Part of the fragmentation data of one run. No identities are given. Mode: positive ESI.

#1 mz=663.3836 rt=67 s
productMz = np.array([654.8350, 649.9598, 642.3971, 633.6151, 628.5530, 625.9169, 608.6927, 608.3484, 607.6500, 607.2775, 561.7727, 552.2847, 551.2514, 550.2357, 549.2053, 496.2364, 495.1138, 449.1332, 337.1067, 336.0868, 322.1152, 217.9668])
ab = np.array([5, 6, 6, 5, 8, 12, 5, 33, 11, 100, 6, 33, 78, 9, 32, 25, 30, 14, 12, 17, 7, 8])

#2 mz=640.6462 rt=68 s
productMz = np.array([627.1467, 600.7719, 598.8359, 593.0103, 581.6472, 579.1171, 577.7990, 577.0697, 575.9941, 564.3970, 559.7751, 541.9281, 527.2029, 504.8517, 427.1891, 385.3351, 368.2718, 310.0690, 215.2722, 214.1472, 197.0776, 196.1156])
ab = np.array([10, 9, 11, 7, 6, 11, 12, 7, 7, 9, 9, 6, 58, 9, 22, 7, 8, 9, 7, 46, 20, 100])

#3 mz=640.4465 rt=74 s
productMz = np.array([622.2720, 621.0919, 615.0239, 612.3998, 609.0844, 604.5907, 592.9287, 552.7408, 547.9307, 541.5537, 529.3353, 527.3782, 527.2054, 427.1475, 371.9047, 319.8976, 314.1636, 296.0848, 215.1058, 214.1425, 196.8301, 196.1180])
ab = np.array([9, 7, 10, 8, 7, 8, 7, 10, 10, 7, 10, 11, 22, 27, 8, 7, 9, 14, 18, 22, 16, 100])

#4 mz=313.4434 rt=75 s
productMz = np.array([296.3013, 294.7412, 294.2411, 293.8969, 284.9907, 277.1113, 269.1780, 267.2539, 258.1154, 257.2773, 255.1183, 244.0530, 237.2717, 229.1467, 221.1781, 211.0218, 199.8656, 187.1659, 151.1428, 136.9595, 123.1207, 122.0530])
ab = np.array([100, 3, 7, 3, 3, 4, 4, 5, 3, 6, 9, 5, 7, 9, 7, 7, 3, 9, 7, 4, 6, 7])

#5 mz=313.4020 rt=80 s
productMz = np.array([296.9942, 295.9937, 295.8517, 295.2927, 281.9908, 268.0984, 257.1823, 218.9593, 217.2406, 215.9906, 196.1779, 187.0837, 173.1297, 172.1618, 165.1463, 160.9592, 159.1469, 155.9588, 137.1469, 124.1467, 123.0214, 103.0855])
ab = np.array([63, 44, 86, 76, 89, 72, 88, 100, 38, 85, 26, 29, 51, 60, 31, 50, 64, 27, 27, 86, 31, 39])

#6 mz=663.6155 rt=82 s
productMz = np.array([646.8979, 643.8739, 638.2096, 636.4281, 628.2405, 617.5219, 608.2609, 607.3018, 602.2686, 601.0677, 596.6770, 576.2781, 552.3113, 551.3018, 549.3002, 541.1813, 497.1446, 496.1490, 495.2745, 350.0223, 336.3600, 336.0816])
ab = np.array([14, 9, 8, 11, 6, 8, 21, 100, 9, 9, 6, 6, 31, 66, 44, 6, 9, 13, 38, 6, 10, 11])

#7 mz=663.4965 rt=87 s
productMz = np.array([646.4686, 644.7666, 636.9601, 618.5586, 615.7777, 608.3054, 608.0994, 607.5319, 607.3116, 602.9841, 587.1758, 558.9595, 552.3012, 551.2813, 549.2809, 497.2672, 496.1922, 495.1606, 428.1471, 418.8343, 371.8030, 336.1411])
ab = np.array([6, 7, 6, 7, 6, 28, 13, 6, 85, 8, 6, 6, 32, 100, 35, 8, 16, 36, 6, 6, 8, 25])

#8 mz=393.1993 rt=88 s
productMz = np.array([390.2822, 379.1945, 377.2989, 376.2437, 375.2629, 364.2542, 363.8657, 362.9591, 351.9594, 349.2421, 338.0906, 284.3032, 268.1735, 267.1542, 252.1687, 251.1235, 241.0246, 213.0843, 211.1470, 195.0304, 149.0024, 121.0527])
ab = np.array([50, 38, 37, 83, 46, 27, 17, 17, 17, 22, 21, 22, 100, 50, 31, 20, 20, 19, 40, 18, 30, 20])

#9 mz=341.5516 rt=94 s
productMz = np.array([339.9357, 324.3165, 323.9591, 312.3624, 312.0881, 307.1776, 306.2407, 304.9907, 295.3028, 285.1155, 282.2864, 278.9905, 257.0536, 220.9906, 219.9284, 207.9901, 162.1781, 159.0846, 156.9908, 137.1771, 125.9904, 111.0530])
ab = np.array([50, 22, 87, 60, 32, 28, 66, 23, 42, 25, 82, 65, 24, 23, 44, 36, 39, 48, 100, 21, 38, 88])

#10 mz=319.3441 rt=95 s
productMz = np.array([302.1381, 301.8673, 301.1985, 301.0626, 300.0619, 284.1179, 283.1060, 272.0320, 265.0788, 256.0845, 255.0692, 249.0407, 241.0844, 232.0842, 230.9547, 229.9282, 216.8656, 204.9569, 180.9626, 164.9360, 162.0221, 134.0530])
ab = np.array([15, 13, 12, 79, 14, 10, 100, 23, 9, 8, 18, 21, 11, 18, 15, 10, 11, 10, 7, 14, 11, 9])

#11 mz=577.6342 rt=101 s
productMz = np.array([563.6704, 560.6161, 558.8742, 558.0038, 555.3885, 543.4761, 540.7157, 533.1782, 530.5220, 522.1154, 520.0851, 503.0844, 502.0523, 489.9925, 486.1157, 484.4282, 436.3044, 396.1780, 357.9594, 336.1156, 334.2092, 224.1157])
ab = np.array([46, 57, 47, 57, 37, 47, 44, 45, 50, 43, 80, 44, 43, 66, 73, 100, 69, 60, 59, 39, 65, 50])

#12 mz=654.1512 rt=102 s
productMz = np.array([638.3034, 637.7190, 636.9904, 636.1156, 630.8679, 617.7902, 612.0532, 608.8890, 600.3345, 587.9920, 570.1196, 548.8667, 541.3280, 510.8605, 490.2722, 481.9601, 441.3035, 387.1475, 323.0692, 214.0860, 210.1728, 196.0177])
ab = np.array([21, 22, 30, 27, 27, 31, 20, 61, 27, 26, 23, 58, 50, 47, 27, 19, 20, 21, 26, 37, 100, 79])

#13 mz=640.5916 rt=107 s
productMz = np.array([623.1166, 621.2592, 620.1014, 613.0220, 612.3165, 611.3683, 609.8969, 603.2814, 596.0594, 567.3140, 547.3674, 528.2708, 527.2651, 520.6157, 511.0311, 508.9909, 427.1382, 296.2404, 240.0577, 214.0364, 197.0147, 196.0972])
ab = np.array([14, 19, 12, 12, 26, 16, 12, 14, 12, 18, 18, 18, 40, 14, 24, 13, 22, 15, 13, 33, 15, 100])

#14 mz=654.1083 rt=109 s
productMz = np.array([648.8035, 640.3340, 636.7297, 636.4908, 634.9820, 609.9909, 606.6831, 600.3969, 599.8344, 592.0217, 576.7405, 558.9594, 555.3739, 541.1372, 504.7846, 418.0538, 393.2405, 336.0219, 327.0534, 214.0229, 210.1036, 196.0862])
ab = np.array([28, 31, 35, 34, 29, 51, 26, 49, 32, 44, 39, 36, 38, 100, 27, 26, 36, 34, 44, 47, 57, 25])

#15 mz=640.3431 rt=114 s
productMz = np.array([632.1473, 631.0240, 622.1165, 621.4177, 620.5224, 613.2181, 598.9397, 592.7217, 589.6472, 554.9287, 545.0740, 527.0779, 509.3042, 506.3143, 470.7730, 427.2398, 400.1787, 399.0298, 345.0532, 214.0754, 197.0845, 196.1043])
ab = np.array([7, 8, 14, 16, 9, 10, 8, 14, 12, 14, 10, 15, 8, 14, 9, 19, 9, 10, 7, 51, 8, 100])

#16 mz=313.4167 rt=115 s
productMz = np.array([297.2094, 296.2316, 295.1155, 280.1147, 275.0031, 270.1494, 269.2094, 267.1055, 257.2407, 252.9759, 251.9288, 236.9283, 234.9909, 227.0531, 225.1156, 215.0216, 163.1154, 159.1777, 137.1161, 135.1321, 131.0838, 109.1461])
ab = np.array([4, 100, 12, 4, 4, 4, 6, 21, 8, 11, 19, 8, 6, 7, 5, 4, 4, 6, 4, 5, 4, 5])

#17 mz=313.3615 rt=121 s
productMz = np.array([297.1944, 296.6949, 296.3217, 295.9239, 295.1037, 294.2166, 291.8063, 278.0852, 257.1989, 252.0845, 249.1156, 238.2718, 237.1465, 221.2093, 200.2525, 164.9907, 156.9596, 151.0217, 139.1785, 124.0169, 109.1419, 102.9279])
ab = np.array([8, 10, 100, 12, 14, 25, 14, 10, 16, 8, 11, 17, 9, 11, 7, 17, 8, 10, 9, 6, 8, 6])

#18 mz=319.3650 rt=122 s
productMz = np.array([302.1257, 301.3066, 301.0551, 300.1384, 291.1772, 290.0524, 288.9281, 284.0988, 283.1026, 266.9914, 262.9279, 257.0596, 251.0528, 250.1793, 246.0529, 245.0531, 232.0407, 231.0028, 221.0532, 216.8675, 181.0487, 175.0835])
ab = np.array([21, 6, 100, 53, 6, 9, 5, 7, 100, 19, 5, 5, 9, 5, 6, 9, 15, 38, 6, 11, 18, 5])

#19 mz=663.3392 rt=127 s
productMz = np.array([645.0225, 634.7090, 614.1782, 608.2828, 607.3238, 601.9022, 600.9604, 591.0433, 590.1027, 573.0240, 572.6498, 552.2664, 551.2780, 550.2990, 549.2769, 548.9592, 496.1711, 495.2859, 449.3067, 354.1053, 338.1675, 336.0431])
ab = np.array([9, 8, 10, 24, 100, 12, 14, 11, 10, 8, 9, 31, 93, 11, 34, 7, 26, 24, 19, 11, 9, 35])

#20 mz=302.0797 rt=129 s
productMz = np.array([289.3596, 285.3024, 284.0852, 283.3170, 283.0820, 282.1467, 265.0529, 264.1822, 263.9269, 258.0844, 257.0532, 242.9450, 240.9736, 240.2408, 239.0216, 231.1783, 228.1156, 216.9647, 214.8966, 213.2093, 198.9594, 186.8339])
ab = np.array([13, 8, 29, 13, 100, 18, 13, 10, 7, 8, 30, 25, 23, 16, 29, 27, 22, 20, 6, 29, 29, 8])

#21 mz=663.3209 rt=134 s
productMz = np.array([644.8260, 642.6797, 635.2482, 625.8929, 623.3997, 613.7162, 608.2908, 607.3245, 590.3031, 577.2404, 572.2092, 552.4298, 552.1869, 551.2722, 550.2930, 549.2461, 501.8344, 496.1933, 495.1664, 494.8671, 440.1155, 336.0331])
ab = np.array([8, 7, 5, 5, 13, 6, 20, 100, 6, 5, 5, 4, 9, 71, 5, 20, 7, 11, 25, 7, 5, 25])

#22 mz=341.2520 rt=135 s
productMz = np.array([325.9282, 324.2720, 323.1781, 321.1011, 318.9596, 311.9289, 307.0845, 304.3348, 293.9908, 284.2408, 282.3019, 269.2093, 265.2065, 259.9592, 248.2039, 242.1477, 236.9596, 213.0840, 193.1781, 181.1464, 165.0263, 151.0219])
ab = np.array([42, 16, 44, 16, 32, 66, 23, 100, 25, 15, 56, 15, 47, 34, 15, 23, 14, 27, 19, 44, 22, 15])

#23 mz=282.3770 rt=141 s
productMz = np.array([266.2714, 265.1942, 263.1575, 255.1779, 251.1155, 248.2153, 247.2056, 245.1482, 238.1465, 235.1152, 207.2455, 199.1156, 182.0532, 168.9906, 163.1507, 158.9280, 157.1158, 149.0014, 136.9902, 125.0218, 111.0834, 107.1481])
ab = np.array([13, 74, 89, 5, 7, 13, 100, 12, 5, 4, 6, 12, 6, 13, 34, 6, 7, 22, 11, 5, 19, 5])

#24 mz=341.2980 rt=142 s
productMz = np.array([325.8653, 325.0528, 324.1829, 323.9906, 321.1780, 309.2721, 298.9601, 295.0531, 285.8653, 285.1933, 267.1147, 265.2092, 222.2092, 205.1464, 187.8351, 173.0531, 162.8032, 152.0242, 141.0844, 123.1145, 121.0216, 107.0354])
ab = np.array([52, 32, 35, 27, 32, 43, 59, 40, 25, 100, 22, 63, 44, 26, 64, 42, 54, 44, 20, 34, 43, 29])

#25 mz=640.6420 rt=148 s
productMz = np.array([621.8076, 621.6815, 614.3031, 613.3057, 612.3200, 608.3660, 604.4926, 603.3747, 593.5864, 539.2719, 528.2076, 527.4164, 527.2095, 459.0647, 444.8970, 428.3506, 427.9594, 427.2339, 416.2718, 308.0531, 214.0407, 196.0953])
ab = np.array([20, 32, 21, 30, 41, 25, 29, 21, 31, 29, 23, 38, 46, 33, 38, 29, 26, 22, 23, 23, 44, 100])

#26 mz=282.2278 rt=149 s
productMz = np.array([265.2601, 263.1442, 261.7408, 248.2529, 247.2038, 224.9280, 221.1063, 209.1486, 180.0768, 175.1780, 163.1199, 157.0219, 155.0223, 150.9908, 150.0852, 149.0780, 147.9903, 142.0220, 126.9906, 121.1155, 109.1420, 107.1079])
ab = np.array([44, 35, 6, 8, 100, 9, 8, 16, 13, 14, 10, 6, 8, 6, 8, 10, 6, 15, 14, 7, 7, 6])

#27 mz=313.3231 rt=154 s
productMz = np.array([296.2781, 295.9629, 295.3105, 295.1519, 270.8343, 269.3010, 267.2762, 267.0837, 265.9283, 257.0668, 253.9908, 222.0531, 211.0844, 197.2088, 151.0089, 125.1152])
ab = np.array([100, 23, 3, 7, 5, 4, 5, 3, 11, 29, 12, 12, 29, 8, 15, 9])

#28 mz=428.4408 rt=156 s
productMz = np.array([412.1417, 410.9545, 410.0309, 409.1968, 404.8345, 402.2155, 394.0072, 392.9965, 392.0238, 390.8347, 379.9905, 369.0548, 365.9521, 364.0602, 336.0369, 335.9016, 334.2295, 311.1476, 310.0370, 300.3078, 268.1159, 213.0218])
ab = np.array([6, 7, 100, 6, 8, 6, 7, 14, 89, 4, 6, 4, 5, 17, 4, 9, 4, 11, 6, 6, 5, 10])

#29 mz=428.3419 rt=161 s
productMz = np.array([412.4352, 412.0895, 411.0541, 410.7532, 410.0058, 409.4633, 409.2732, 393.9903, 393.0206, 391.9902, 389.0543, 365.0928, 364.1948, 364.0122, 340.9575, 336.1179, 334.1912, 332.1160, 311.1469, 310.1431, 308.0208, 268.0876])
ab = np.array([3, 6, 22, 6, 100, 7, 4, 6, 24, 64, 4, 4, 3, 4, 3, 4, 3, 3, 3, 5, 6, 5])

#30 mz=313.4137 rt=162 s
productMz = np.array([297.8975, 297.1844, 295.1164, 269.1471, 255.0219, 253.8885, 251.1154, 239.1157, 237.1476, 221.1469, 211.9280, 207.1783, 202.1466, 197.1809, 189.1781, 177.1161, 150.0843, 136.0530, 123.0210, 111.1155, 108.8956, 106.9592])
ab = np.array([36, 92, 100, 57, 46, 69, 23, 22, 34, 31, 27, 23, 39, 39, 16, 14, 21, 65, 23, 35, 17, 38])

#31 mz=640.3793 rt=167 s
productMz = np.array([622.8822, 622.2881, 621.7169, 612.1564, 608.6155, 608.1155, 604.8033, 602.8199, 596.0557, 595.5438, 581.8656, 576.8654, 529.3031, 527.2050, 524.0217, 479.4939, 442.9364, 427.2375, 426.7428, 239.9282, 214.0562, 196.1299])
ab = np.array([18, 14, 14, 28, 30, 17, 15, 14, 14, 19, 30, 14, 16, 39, 14, 14, 15, 36, 18, 19, 38, 100])

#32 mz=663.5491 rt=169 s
productMz = np.array([652.8658, 650.8137, 627.8917, 618.9603, 616.2446, 615.8948, 608.4175, 607.4811, 607.3079, 599.0521, 590.0989, 552.2916, 551.2160, 550.3600, 549.2681, 526.9713, 523.0845, 520.0660, 495.2730, 449.2142, 354.1632, 336.0577])
ab = np.array([8, 10, 11, 6, 8, 13, 24, 11, 100, 9, 7, 24, 50, 7, 39, 6, 6, 10, 14, 6, 5, 9])

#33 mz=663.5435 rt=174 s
productMz = np.array([646.1650, 645.7006, 645.1444, 644.9441, 643.9956, 629.8015, 615.4041, 608.2665, 607.2696, 552.2489, 551.2754, 550.1227, 549.3366, 533.8343, 528.0531, 511.3701, 496.2324, 495.1891, 449.1679, 354.0559, 336.1530, 333.9023])
ab = np.array([7, 16, 16, 16, 12, 7, 12, 21, 100, 42, 84, 7, 28, 10, 12, 7, 25, 17, 15, 8, 25, 9])

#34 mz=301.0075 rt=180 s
productMz = np.array([284.0876, 283.7440, 283.0076, 282.7471, 282.1709, 281.1797, 280.8262, 271.0830, 230.9895, 230.1468, 226.9772, 216.9893, 186.0218, 165.2090, 162.8638, 158.9595, 139.1778, 136.9630])
ab = np.array([10, 4, 100, 16, 3, 4, 19, 2, 2, 6, 5, 2, 9, 8, 3, 21, 4, 4])

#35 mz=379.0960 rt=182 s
productMz = np.array([363.4282, 362.2284, 361.0093, 359.0100, 309.2110, 307.3655, 297.0531, 295.2706, 267.9635, 254.0794, 253.1013, 252.2421, 251.2091, 214.1405, 209.1282, 205.1781, 199.0945, 170.9594, 161.0845, 159.0984, 157.0931, 155.1636])
ab = np.array([29, 25, 73, 26, 24, 32, 23, 45, 23, 37, 53, 29, 42, 47, 45, 43, 27, 34, 26, 48, 100, 27])

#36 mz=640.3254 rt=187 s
productMz = np.array([629.0538, 624.1497, 622.0023, 621.6779, 593.1078, 578.3405, 576.7157, 576.0294, 575.7717, 540.8694, 528.2382, 527.1649, 523.7405, 463.9282, 441.0222, 427.1997, 343.1779, 337.9597, 334.0531, 214.2154, 214.0581, 196.0418])
ab = np.array([12, 21, 12, 45, 15, 17, 17, 19, 15, 12, 25, 26, 21, 22, 21, 36, 13, 16, 37, 30, 48, 100])

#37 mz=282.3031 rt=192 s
productMz = np.array([266.1468, 265.1812, 263.9591, 263.0078, 247.1856, 236.9599, 223.1467, 213.0843, 209.2628, 209.0551, 198.0191, 197.1463, 165.0629, 163.1131, 161.0532, 156.1687, 153.1302, 150.8690, 137.1770, 136.9890, 123.0748, 109.1344])
ab = np.array([11, 100, 13, 25, 11, 8, 15, 14, 9, 14, 8, 11, 10, 17, 9, 15, 9, 26, 14, 24, 15, 10])

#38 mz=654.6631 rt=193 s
productMz = np.array([638.0842, 635.1697, 631.8854, 628.0847, 617.8032, 591.0869, 568.2405, 566.6782, 565.8659, 559.1471, 556.8344, 541.2482, 526.9852, 459.2721, 445.1155, 432.1783, 377.0449, 300.9360, 228.1632, 211.0843, 210.0488, 197.0776])
ab = np.array([28, 30, 34, 21, 28, 100, 28, 23, 30, 24, 25, 62, 26, 23, 22, 25, 89, 24, 70, 22, 65, 29])

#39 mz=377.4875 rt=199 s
productMz = np.array([363.0529, 361.0259, 359.0182, 358.2163, 357.9339, 332.0845, 318.2367, 317.1031, 300.9595, 293.1292, 257.1469, 252.1425, 251.2851, 251.1024, 245.0666, 222.0526, 197.0911, 189.0531, 178.0214, 166.1335, 159.0415, 156.9913])
ab = np.array([17, 39, 100, 23, 37, 17, 19, 52, 18, 27, 19, 29, 59, 58, 25, 14, 24, 15, 20, 23, 18, 23])

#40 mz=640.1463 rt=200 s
productMz = np.array([637.9835, 621.1654, 612.2853, 607.7408, 599.8978, 598.7718, 597.0239, 590.9655, 577.0717, 554.7452, 541.0875, 527.3486, 527.1682, 468.3343, 377.0510, 362.2406, 330.6656, 298.1470, 268.2093, 254.0531, 197.1641, 196.0953])
ab = np.array([17, 40, 23, 26, 18, 17, 33, 36, 40, 22, 22, 18, 34, 40, 33, 34, 34, 20, 25, 22, 37, 100])

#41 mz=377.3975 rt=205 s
productMz = np.array([361.2143, 360.8997, 360.1721, 358.9911, 358.1963, 341.7164, 334.9975, 314.8800, 313.1161, 298.0231, 291.1160, 265.0531, 252.0972, 251.1368, 245.0879, 240.1780, 172.1006, 166.0224, 159.0829, 157.0607, 142.0862, 128.0257])
ab = np.array([19, 20, 51, 100, 39, 35, 48, 20, 38, 61, 19, 17, 23, 59, 75, 16, 18, 17, 31, 40, 24, 22])

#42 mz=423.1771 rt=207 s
productMz = np.array([407.1311, 405.9346, 405.0833, 395.3342, 388.0729, 387.0230, 386.0144, 384.0533, 383.4592, 379.0722, 368.9626, 365.1432, 361.3657, 350.9457, 340.0219, 327.0233, 312.0217, 286.0217, 277.0985, 237.0535, 236.0529, 172.0532])
ab = np.array([21, 44, 100, 21, 60, 54, 22, 44, 23, 56, 23, 39, 27, 96, 45, 68, 23, 51, 33, 22, 40, 48])

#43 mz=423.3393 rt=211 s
productMz = np.array([421.6790, 408.1468, 406.0714, 405.7484, 404.9962, 404.2427, 403.9656, 402.9284, 386.9724, 386.0613, 379.9473, 368.9612, 358.1489, 351.2720, 322.1160, 310.1219, 293.2729, 276.9634, 273.2772, 245.9685, 213.2718, 193.0960])
ab = np.array([27, 30, 100, 22, 87, 58, 86, 36, 76, 47, 27, 36, 28, 22, 29, 25, 52, 42, 23, 35, 26, 28])

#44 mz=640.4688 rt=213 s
productMz = np.array([623.9081, 623.1671, 622.8725, 621.9724, 613.3425, 612.4078, 610.0234, 599.0532, 594.8970, 594.3005, 592.1906, 577.6959, 574.0217, 573.0264, 556.9434, 554.8666, 527.2114, 507.9515, 359.1842, 287.1149, 196.0976, 186.1092])
ab = np.array([24, 22, 43, 34, 25, 22, 27, 21, 28, 25, 35, 28, 21, 31, 24, 100, 20, 23, 35, 25, 65, 27])

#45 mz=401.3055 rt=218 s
productMz = np.array([384.1460, 382.0107, 379.9691, 357.1833, 339.9897, 313.0912, 311.0034, 310.0031, 295.1552, 281.0093, 269.0724, 251.2349, 251.0240, 238.8655, 207.0767, 195.0470, 190.8966, 188.9416, 177.0980, 171.0231, 145.0745, 133.0615])
ab = np.array([29, 17, 23, 70, 16, 100, 23, 16, 42, 26, 37, 17, 23, 17, 23, 63, 16, 31, 47, 27, 94, 80])

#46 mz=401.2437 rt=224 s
productMz = np.array([384.9827, 382.9866, 370.9904, 367.0531, 359.0171, 357.1729, 340.1657, 313.1218, 295.0892, 280.7411, 251.1223, 232.9826, 215.0609, 195.0166, 189.0613, 178.0253, 177.1110, 176.8998, 164.1022, 147.0529, 145.0444, 133.1254])
ab = np.array([24, 23, 20, 19, 15, 55, 14, 20, 27, 21, 46, 14, 15, 15, 16, 14, 25, 18, 20, 13, 45, 100])

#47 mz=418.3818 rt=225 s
productMz = np.array([402.2028, 401.1929, 284.9603, 263.0120])
ab = np.array([17, 100, 26, 6])

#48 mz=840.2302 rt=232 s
productMz = np.array([668.9276, 668.6597, 668.3881, 667.9510, 667.6324, 667.0486, 665.5382, 665.0982, 578.9355, 577.9447, 576.9442])
ab = np.array([3, 9, 16, 24, 55, 39, 3, 4, 100, 57, 16])

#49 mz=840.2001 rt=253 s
productMz = np.array([668.8553, 668.2710, 667.6511, 667.3022, 666.8335, 578.9106, 577.9385, 576.9972, 576.0167])
ab = np.array([3, 2, 8, 10, 3, 34, 100, 3, 8])

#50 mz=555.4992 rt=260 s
productMz = np.array([549.0323, 539.0100, 538.3698, 535.7717, 517.9287, 511.1843, 509.8350, 495.9114, 494.0535, 492.0978, 482.8771, 469.0218, 449.1446, 436.0235, 433.4281, 425.0411, 394.2396, 294.1583, 293.1304, 291.9990, 287.1027, 284.9885])
ab = np.array([45, 43, 55, 47, 38, 71, 59, 88, 46, 40, 100, 36, 40, 42, 56, 91, 47, 64, 46, 49, 53, 86])

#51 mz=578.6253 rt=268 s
productMz = np.array([559.9573, 547.8915, 546.8599, 542.9490, 519.9194, 339.0766, 317.9958, 317.0095, 285.9666, 284.9986, 284.2220, 245.9872, 244.9719])
ab = np.array([3, 3, 2, 3, 3, 2, 9, 78, 14, 100, 3, 2, 12])

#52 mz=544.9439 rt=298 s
productMz = np.array([285.9807, 284.9929, 283.9487, 282.9510])
ab = np.array([5, 39, 20, 100])

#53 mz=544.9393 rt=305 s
productMz = np.array([529.1844, 528.1018, 527.0693, 526.0517, 520.4281, 514.9832, 510.0133, 500.9959, 500.0449, 483.0808, 482.0977, 481.0513, 456.4913, 455.9864, 455.0783, 445.9074, 426.4618, 414.0164, 365.0646, 284.9855, 283.9836, 282.9584])
ab = np.array([19, 25, 48, 56, 20, 19, 33, 46, 47, 20, 18, 21, 18, 31, 23, 21, 21, 28, 28, 99, 26, 100])

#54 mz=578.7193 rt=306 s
productMz = np.array([561.9276, 561.0162, 559.1017, 541.9967, 533.0284, 523.0494, 517.1169, 516.2550, 515.0432, 488.0220, 465.0074, 447.4594, 437.1606, 414.9629, 414.0579, 383.1404, 302.0114, 301.0060, 300.0221, 299.0363, 284.9630, 242.8737])
ab = np.array([3, 3, 3, 3, 3, 9, 2, 2, 5, 3, 4, 3, 3, 5, 10, 3, 11, 100, 5, 14, 4, 5])

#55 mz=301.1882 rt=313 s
productMz = np.array([283.9898, 282.9846, 282.0260, 281.1155, 280.0070, 279.8339, 273.1773, 259.0616, 243.0253, 239.1424, 238.1460, 229.1465, 227.1468, 223.0537, 221.9594, 220.1672, 199.1478, 198.1159, 187.0530, 169.0531, 142.1468, 135.0529])
ab = np.array([18, 61, 18, 13, 6, 8, 9, 19, 100, 7, 7, 8, 11, 10, 9, 24, 15, 9, 13, 24, 9, 10])

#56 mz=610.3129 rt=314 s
productMz = np.array([593.9833, 593.1155, 592.1067, 591.9138, 591.0448, 575.8838, 552.9916, 551.8330, 530.9167, 514.9595, 511.9013, 481.1249, 466.2072, 456.1544, 455.2202, 387.1785, 351.9855, 350.9748, 326.0942, 325.0544, 306.9948, 293.0494])
ab = np.array([17, 43, 11, 12, 50, 15, 32, 13, 17, 13, 12, 35, 11, 26, 100, 13, 16, 31, 20, 91, 11, 14])

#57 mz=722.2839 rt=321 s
productMz = np.array([720.3962, 706.3517, 705.4026, 704.4083, 703.0795, 702.3979, 578.3600, 577.3020, 576.3339, 575.3428, 574.3036, 415.4178, 414.3235, 413.1805, 412.3035, 395.4123])
ab = np.array([36, 8, 36, 100, 3, 2, 3, 10, 29, 7, 13, 2, 7, 3, 5, 2])

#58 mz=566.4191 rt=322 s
productMz = np.array([549.9407, 549.1273, 548.6941, 548.1610, 547.1703, 531.2026, 530.8538, 530.2109, 529.6342, 529.2743, 513.1941, 512.6189, 512.1923, 511.6746, 511.2554, 494.1912, 311.1304, 292.9964, 292.0535, 276.0751, 275.0241, 274.0989])
ab = np.array([4, 17, 11, 82, 5, 28, 14, 100, 19, 11, 19, 7, 30, 11, 7, 5, 5, 7, 27, 5, 4, 10])

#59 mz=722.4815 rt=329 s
productMz = np.array([720.3351, 705.3713, 705.0784, 704.3376, 703.0947, 685.9500, 677.9063, 661.9242, 644.0685, 578.3090, 577.3093, 576.3412, 574.9457, 574.4185, 416.0217, 415.3211, 414.2800, 399.2563, 398.3039, 396.2759, 382.2689, 380.3211])
ab = np.array([12, 5, 5, 14, 3, 2, 3, 4, 3, 7, 34, 100, 3, 3, 3, 7, 41, 2, 4, 10, 2, 4])

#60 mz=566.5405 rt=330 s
productMz = np.array([557.3655, 550.2310, 550.0372, 549.0144, 548.1031, 547.8405, 547.0293, 540.2266, 532.0161, 531.0820, 529.9359, 519.9801, 518.9658, 512.1432, 505.0843, 501.0080, 493.9776, 481.9617, 463.0845, 370.0218, 294.9908, 269.0706])
ab = np.array([40, 20, 70, 100, 85, 61, 70, 26, 31, 41, 25, 42, 37, 28, 65, 22, 20, 19, 26, 20, 29, 41])

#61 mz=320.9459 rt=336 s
productMz = np.array([303.8968, 302.9749, 302.1108, 301.1231, 289.0468, 288.9226, 286.8825, 284.1028, 275.9911, 274.9072, 272.9592, 272.0693, 268.8671, 265.0532, 260.9306, 260.7419, 260.0532, 249.0521, 232.9506, 192.9906, 178.9436, 177.0405])
ab = np.array([14, 77, 38, 100, 12, 49, 16, 38, 11, 14, 20, 11, 21, 15, 32, 30, 13, 31, 47, 11, 15, 24])

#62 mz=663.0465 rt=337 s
productMz = np.array([646.9963, 645.9907, 645.0026, 644.1436, 643.1299, 629.0654, 628.0505, 627.1254, 618.9841, 608.1506, 607.2958, 602.0356, 581.0178, 552.2327, 551.2324, 549.3060, 511.0252, 496.2774, 495.2771, 460.0216, 351.0562, 336.1769])
ab = np.array([26, 31, 77, 45, 99, 16, 14, 19, 15, 24, 56, 21, 20, 15, 100, 29, 14, 28, 26, 16, 16, 15])

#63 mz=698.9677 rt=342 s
productMz = np.array([637.0875, 362.0786, 361.0591, 343.0479, 301.0456])
ab = np.array([2, 14, 100, 11, 3])

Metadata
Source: Fungi
Acquired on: amaZon X
Preparation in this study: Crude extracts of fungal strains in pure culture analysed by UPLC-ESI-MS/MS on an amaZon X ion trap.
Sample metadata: method: UPLC-ESI-MS/MS, amaZon X; material: crude extract of pure fungal culture; setting: root endosphere isolate
Dataset: Metabolomics-based chemotaxonomy of root endophytic fungi - UPLC-ESI-MS/MS dataset
Keywords: Endophytes, Fungi
